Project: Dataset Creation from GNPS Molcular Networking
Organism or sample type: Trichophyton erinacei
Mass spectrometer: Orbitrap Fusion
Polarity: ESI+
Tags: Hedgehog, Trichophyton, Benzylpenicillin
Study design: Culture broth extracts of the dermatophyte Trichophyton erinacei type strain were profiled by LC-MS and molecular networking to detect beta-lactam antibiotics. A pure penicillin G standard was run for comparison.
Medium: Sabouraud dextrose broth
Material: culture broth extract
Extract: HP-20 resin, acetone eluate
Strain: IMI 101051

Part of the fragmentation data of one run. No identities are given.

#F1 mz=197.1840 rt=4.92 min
67.930 170
100.962 148
123.068 108
141.072 5986
142.108 726
169.106 9999
170.059 1361

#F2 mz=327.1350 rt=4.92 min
182.109 483
195.167 903
197.045 883
206.109 449
207.120 1357
208.090 416
209.159 1335
219.117 5146
220.114 1488
221.119 845
222.110 425
224.137 451
236.108 778
237.118 9999
238.063 2695
249.084 726
253.120 448
261.103 997
265.096 492
267.109 1896
279.100 849
285.172 461
297.089 564
298.162 707
299.106 894
308.147 930
309.125 4499
310.072 1643

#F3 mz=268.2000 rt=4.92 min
86.077 2561
155.064 1979
199.168 110
211.116 298
240.145 9999

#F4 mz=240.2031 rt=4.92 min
70.055 106
86.055 3347
127.028 1551
143.123 251
155.025 9999
156.048 225
195.112 256
223.161 418
235.078 133
236.022 116

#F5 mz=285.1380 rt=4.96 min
195.123 9999
196.126 1537
207.133 1827
208.070 377
221.170 170
224.153 275
225.138 1310
226.078 199
237.073 160
240.136 127
249.135 513
255.094 299
267.114 1597
268.107 381

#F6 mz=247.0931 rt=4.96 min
144.068 2766
188.077 350
201.083 721
202.138 843
219.159 178
229.118 9999
230.089 3115
231.004 170

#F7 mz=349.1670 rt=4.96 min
130.085 501
156.087 599
170.029 629
173.068 1248
184.084 1160
200.163 449
202.101 4453
203.009 773
212.106 868
223.121 459
229.128 4360
230.108 2240
245.171 398
254.077 688
258.151 652
271.123 1293
276.141 843
284.071 854
290.189 592
303.203 505
304.197 904
313.173 786
314.148 1123
321.206 746
330.141 1106
331.152 9999
332.105 5825
332.959 477

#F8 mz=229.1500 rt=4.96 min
144.079 480
156.068 8964
157.006 795
158.149 164
168.121 4646
169.061 887
170.093 3198
183.113 9999
184.093 2688
185.132 1910
186.200 518
188.001 129
194.032 272
201.087 583
202.090 1037
211.218 128
212.089 1387

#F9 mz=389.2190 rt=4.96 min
210.163 116
245.190 1385
323.229 6528
324.203 754
335.099 126
341.146 1074
342.088 360
344.189 146
345.025 108
353.155 958
354.166 174
355.129 120
361.115 163
362.203 145
371.258 9999
372.207 1615

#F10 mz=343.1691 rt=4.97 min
105.122 208
127.120 175
131.989 149
150.112 8251
151.070 853
164.201 231
166.039 155
195.033 126
196.169 1468
198.124 1343
206.096 110
211.038 123
220.114 110
244.089 9999
245.048 1577
258.272 100
275.204 475
280.044 130
297.143 6874
298.065 2005
298.927 306
315.159 145
325.061 399
326.153 118

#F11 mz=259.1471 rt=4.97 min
170.128 1266
188.116 9999
188.874 295
214.107 7807
215.041 525
216.079 7890
230.089 699
231.120 953
232.012 1456
241.121 1175
242.061 1556

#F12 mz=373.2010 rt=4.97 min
229.154 357
230.035 129
246.073 105
258.056 206
259.107 115
283.078 103
307.288 155
309.177 136
310.123 108
311.172 161
324.123 143
325.127 1027
326.134 536
327.160 235
328.151 157
330.210 155
337.073 130
343.205 360
344.119 292
345.153 527
346.285 238
354.262 529
355.188 9999
356.145 1415
357.098 135

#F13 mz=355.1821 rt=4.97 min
147.987 268
150.067 279
166.113 1299
176.030 234
178.068 359
181.181 520
196.110 1765
198.104 227
210.108 1070
212.120 271
227.080 345
229.217 843
233.095 229
239.070 227
258.183 684
259.060 210
261.163 1186
291.242 600
307.160 9999
308.090 1103
309.203 2062
310.214 489
311.167 662
319.219 469
325.146 734
327.143 440
337.189 5473
338.137 858

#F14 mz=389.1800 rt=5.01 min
210.128 102
245.257 1313
323.211 6210
324.146 293
340.102 112
341.144 330
342.135 108
353.205 724
370.302 255
371.208 9999
372.151 668

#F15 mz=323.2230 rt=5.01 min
96.014 108
117.057 121
135.076 287
164.106 4047
165.110 561
210.125 4426
211.109 386
267.161 128
277.214 9999
278.205 2141
305.131 134

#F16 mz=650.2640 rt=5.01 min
333.285 537
353.078 676
412.091 411
425.139 655
474.373 547
480.283 2617
504.118 410
507.933 494
535.202 1355
540.456 460
553.313 555
561.150 1501
575.286 640
576.166 1105
579.128 2176
584.045 912
604.271 894
605.305 714
612.242 571
613.404 615
614.291 1772
615.264 1316
618.276 420
620.448 466
622.279 2656
626.134 595
632.234 9999
633.264 2683

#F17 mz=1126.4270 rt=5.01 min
478.880 807
495.155 704
496.229 726
552.128 906
592.196 1334
706.416 1128
744.299 1004
746.212 720
762.341 1348
802.363 2358
820.381 1033
859.350 3195
860.300 1058
888.329 2649
898.276 864
899.575 1023
916.282 9999
917.353 3449
966.277 1063
1011.233 876
1014.458 849
1029.349 3657
1030.277 1438
1069.304 1227
1070.585 889
1098.545 1927
1108.473 6943
1109.503 1044

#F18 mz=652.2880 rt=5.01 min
285.140 812
354.066 831
440.131 936
505.107 767
518.199 954
521.387 1263
536.050 1244
537.465 783
539.258 1233
555.104 847
558.464 1095
563.153 1286
567.151 809
577.164 1606
585.310 1409
587.472 1095
603.332 1301
605.147 984
607.190 1114
615.091 2306
616.097 2759
617.349 1286
623.107 1036
633.178 9999
634.140 7133
635.102 4331
636.144 1182
643.362 2174

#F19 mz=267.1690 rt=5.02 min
182.143 6201
183.118 1185
193.986 448
195.166 1651
196.070 781
197.081 3601
198.026 870
206.138 1565
207.082 5068
208.110 8222
209.103 3352
210.072 452
219.131 1337
220.164 1214
221.078 5976
222.076 9042
223.110 2812
224.113 2224
225.097 686
232.088 452
235.932 406
237.152 9999
238.106 4333
239.190 3706
240.182 2280
248.128 2837
249.206 8388
250.139 3889

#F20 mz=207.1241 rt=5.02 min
79.030 226
110.042 269
149.120 119
151.090 103
162.061 245
168.173 181
179.104 208
180.919 119
187.992 145
191.137 108
193.096 9999
193.934 286
203.256 215
205.071 317

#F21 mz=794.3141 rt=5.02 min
286.193 216
311.131 204
339.174 923
384.155 229
396.266 257
412.173 243
438.194 390
464.323 254
481.240 1611
482.203 341
491.203 723
509.251 9999
510.206 2095
527.173 431
528.196 289
622.233 380
623.053 237
624.265 9335
625.229 3169
625.955 210
650.256 969
651.267 432
661.242 442
662.281 286
679.269 2178
680.225 835
681.172 357
776.273 460

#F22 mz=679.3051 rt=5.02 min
339.084 200
381.115 140
384.216 207
412.189 187
438.225 810
453.228 165
481.219 493
491.219 183
509.228 3513
510.196 1175
548.146 676
549.090 258
550.217 308
565.201 154
566.264 770
567.164 229
582.285 379
608.247 500
609.376 238
622.284 151
650.119 171
651.312 5571
652.283 2032
653.036 163
660.151 176
661.283 9999
662.298 2546
663.251 197

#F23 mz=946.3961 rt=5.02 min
383.219 2102
495.121 765
564.179 1226
588.385 791
594.149 905
633.279 810
650.322 3112
662.560 1526
681.369 1338
707.266 1756
758.301 3066
785.340 785
795.353 1332
800.287 782
813.105 1083
816.329 848
831.300 3847
832.393 1639
880.201 1732
883.492 770
892.359 1378
901.277 1523
910.259 4716
911.217 2605
918.455 1202
927.464 2959
928.338 9999
929.385 5590

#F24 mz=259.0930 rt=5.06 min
170.000 1428
171.060 104
188.131 9999
189.093 895
214.061 7660
215.051 1363
216.094 6904
217.110 1439
229.109 173
230.066 423
231.062 760
232.092 1565
241.062 756
242.011 1774
243.060 237

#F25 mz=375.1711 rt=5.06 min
230.127 984
231.236 510
241.074 551
242.140 564
257.174 713
259.101 4145
260.129 482
288.046 475
297.106 1074
309.178 2617
310.150 618
315.068 429
326.180 460
327.099 807
328.063 565
329.127 418
330.076 1276
331.123 558
332.100 2788
333.269 602
339.215 5141
340.047 988
346.172 558
347.167 648
348.136 504
356.181 6269
357.164 9999
358.156 3015

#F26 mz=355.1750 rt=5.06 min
148.136 672
150.133 521
166.142 2225
168.016 420
178.073 317
181.161 668
196.112 3056
196.943 524
198.073 327
210.117 1350
227.128 509
229.061 1317
258.060 3147
259.238 333
261.122 1534
279.103 341
291.136 285
307.220 9999
308.143 535
309.160 2019
310.212 473
311.294 799
312.187 402
319.205 676
325.177 1318
327.132 501
337.181 9389
337.999 1171

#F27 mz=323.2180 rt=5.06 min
96.039 113
108.036 127
117.107 136
135.065 268
164.042 3928
165.098 628
192.143 127
210.129 4440
211.019 549
255.275 141
267.222 136
277.196 9999
278.174 2619
279.001 309
305.344 243

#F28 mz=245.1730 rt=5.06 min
87.079 351
130.086 244
132.133 3869
147.100 253
157.069 136
181.031 195
189.181 272
197.026 239
198.238 594
199.220 9999
200.220 349
201.028 251
216.193 359
218.243 360
226.013 204
227.151 2143
227.966 405

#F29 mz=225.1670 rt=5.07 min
149.108 302
161.037 152
163.076 475
165.134 8344
166.151 957
177.065 209
178.119 106
179.182 679
180.148 137
189.100 801
190.140 134
195.148 445
196.157 262
197.182 495
198.096 213
207.125 9999
208.128 1256

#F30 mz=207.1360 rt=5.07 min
108.969 160
112.131 104
136.114 1966
137.082 2900
138.021 273
149.140 7548
150.086 388
161.138 2106
161.985 290
163.147 414
164.137 4379
165.091 2344
166.027 252
177.066 126
179.110 9999
180.103 1272
189.165 3711
190.025 164

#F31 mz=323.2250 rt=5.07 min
96.046 116
117.033 134
135.079 380
164.147 4570
165.077 851
209.240 135
210.120 5288
211.069 710
228.163 108
255.105 118
267.167 120
277.143 9999
278.162 3315
305.134 279
306.109 342

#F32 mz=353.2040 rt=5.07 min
194.072 278
196.144 361
209.184 319
210.136 433
239.130 599
240.039 349
255.146 397
261.935 402
263.134 282
289.124 611
293.269 253
305.166 9999
306.159 3310
307.189 1778
308.176 798
309.173 268
310.067 375
312.148 376
317.095 308
318.110 315
322.267 240
323.200 4838
324.163 1190
325.179 1815
326.132 598
334.158 1706
335.207 5663
336.232 2286

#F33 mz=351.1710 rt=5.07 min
205.173 1048
223.119 905
231.174 1695
232.230 821
236.122 1277
255.050 929
273.217 1009
286.299 802
288.095 1059
290.111 821
292.063 1205
303.106 940
304.185 1002
305.111 2951
306.110 2118
307.081 1075
308.142 1561
309.240 1081
315.105 1759
316.052 1185
316.995 818
321.225 1411
323.109 3303
324.139 2295
331.130 861
333.148 9999
334.070 6635
335.203 871

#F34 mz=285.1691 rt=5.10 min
182.180 100
195.152 9999
196.095 1467
197.084 124
207.105 1979
208.105 373
221.172 174
224.109 274
225.117 1299
226.181 197
237.144 196
249.117 547
250.122 100
255.127 294
267.138 1568
268.090 272

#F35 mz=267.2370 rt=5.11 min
104.998 268
146.891 164
181.078 343
182.090 5600
183.062 1096
195.099 1362
196.070 349
197.075 1948
198.187 352
206.034 998
207.150 9999
208.177 5961
209.041 1904
210.941 225
219.019 845
219.903 465
221.170 3767
222.021 1158
223.102 3100
224.152 1225
226.252 101
237.083 2472
238.190 642
239.151 2295
240.115 255
249.136 7148
250.033 2563
250.956 160

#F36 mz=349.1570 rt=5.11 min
168.111 617
173.113 692
202.087 2763
212.114 798
223.243 636
229.139 3838
230.050 1174
258.079 818
271.203 1056
276.104 707
278.135 688
286.182 615
289.078 663
301.136 1506
302.187 1030
303.105 1492
304.093 1821
305.036 723
312.196 629
313.080 1171
314.096 726
320.151 2063
321.171 1629
322.205 648
330.152 1816
331.134 9999
332.136 5947
333.093 756

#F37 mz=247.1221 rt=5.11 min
144.119 2031
185.003 123
186.119 368
188.122 324
201.089 892
202.077 1198
205.133 133
219.238 680
229.103 9999
230.086 3825
231.099 158

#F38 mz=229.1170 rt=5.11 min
107.020 100
144.107 510
156.071 7494
157.074 752
168.142 5385
170.043 2464
170.884 116
173.138 111
181.841 105
183.115 9999
184.070 3205
185.169 2514
186.032 309
188.160 168
199.997 107
201.118 1104
210.137 149
211.190 348
212.038 1429

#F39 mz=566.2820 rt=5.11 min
268.048 211
285.180 489
351.256 189
381.253 288
435.169 202
438.075 239
451.297 277
452.192 380
453.198 1119
454.214 192
469.144 315
470.018 235
477.208 243
481.226 283
491.276 348
493.264 561
494.212 195
495.260 470
496.334 190
509.296 1784
510.338 581
520.578 303
521.268 1211
522.228 374
538.253 4152
539.284 1449
548.273 9999
549.282 2776

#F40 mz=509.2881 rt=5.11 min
254.063 148
268.171 427
285.129 1980
286.149 161
325.147 598
353.179 406
378.130 151
381.183 1484
382.193 236
384.153 179
396.142 1379
397.048 286
407.162 284
410.173 173
412.208 802
413.207 159
420.101 159
424.178 442
425.218 138
436.237 453
438.232 1302
439.094 284
464.249 1749
465.203 495
481.248 9999
482.240 1514
491.261 5864
492.270 1399

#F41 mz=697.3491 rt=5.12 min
226.156 495
271.200 534
284.321 574
286.193 9999
287.071 1191
299.117 479
327.317 839
343.225 3315
344.222 457
355.203 1566
356.093 337
367.255 318
384.213 2469
385.238 280
394.297 414
396.107 378
412.266 2453
413.120 292
414.304 1152
481.273 1094
482.344 385
509.227 3481
527.255 1139
532.331 325
622.434 829
623.248 371
679.354 1285
680.331 381

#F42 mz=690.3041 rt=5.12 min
406.254 1766
407.192 258
425.326 296
434.248 2807
435.240 1371
453.247 1240
454.177 433
471.439 323
491.323 4538
492.316 1142
493.379 186
508.252 367
534.337 1185
562.276 6147
563.212 1467
574.166 280
605.365 494
615.332 375
633.321 9999
634.251 3711
635.367 352
644.328 752
645.258 298
654.371 233
662.364 3979
663.297 1334
672.302 1130
673.198 462

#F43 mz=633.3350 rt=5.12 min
254.000 164
396.206 339
406.226 247
434.171 1581
435.143 200
491.226 1114
492.220 340
534.402 253
535.286 126
562.283 9999
563.263 1982
604.397 124
605.297 1442
606.423 192
615.228 297
616.405 104

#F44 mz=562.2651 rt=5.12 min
325.161 260
342.871 124
357.114 111
375.238 134
406.333 293
407.018 172
434.246 2505
435.276 757
447.043 182
473.219 215
490.254 143
491.242 9999
492.222 2763
506.191 111
507.358 195
516.410 107
534.333 3972
535.347 785
544.333 140
545.286 185

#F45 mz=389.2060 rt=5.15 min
245.177 1025
323.216 6933
324.104 603
341.140 210
353.208 754
370.399 299
371.209 9999
372.147 637

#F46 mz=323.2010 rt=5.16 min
117.124 153
135.109 353
164.078 4350
164.994 400
210.115 4243
211.061 446
267.063 113
277.271 9999
278.188 1980
305.219 136

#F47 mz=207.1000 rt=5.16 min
180.012 178
181.204 513
182.133 423
190.043 260
193.114 9999
194.104 718
202.158 263
203.151 1103
204.023 349
205.156 274

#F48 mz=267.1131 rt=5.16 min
177.992 253
182.079 4277
183.131 874
195.002 1420
196.138 869
197.067 2330
197.998 357
206.128 1130
207.092 9999
208.118 6635
209.097 895
210.057 683
211.043 272
219.218 356
220.094 711
221.133 3645
222.144 1990
223.091 2744
224.085 2059
225.080 460
225.948 241
237.129 3169
238.209 2042
239.036 2871
240.073 1040
248.158 390
249.141 9086
250.153 2319

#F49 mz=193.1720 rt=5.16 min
82.059 213
123.057 292
134.128 186
137.122 341
149.088 3127
150.043 1226
151.098 9999
152.018 832
164.052 168
165.045 296
175.079 232
176.096 350
177.141 5170
178.086 473

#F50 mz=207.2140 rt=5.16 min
81.904 102
95.942 206
96.986 628
108.048 175
121.959 321
122.997 359
124.058 779
136.069 191
138.941 236
149.956 221
151.089 148
164.178 2279
165.144 9999
166.111 1116
171.049 269
178.138 249
178.993 939
180.067 1150
189.123 417
190.037 788

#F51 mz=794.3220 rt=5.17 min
286.084 230
311.173 158
339.165 528
383.182 168
396.234 148
412.176 446
438.162 274
481.237 1227
482.252 393
491.200 632
492.196 164
509.189 9999
510.226 2688
511.192 139
527.230 380
622.276 501
624.217 9398
625.204 3130
626.158 171
650.281 1074
651.318 341
661.253 569
662.182 189
679.296 1499
680.267 462
681.333 151
776.301 448
777.477 180
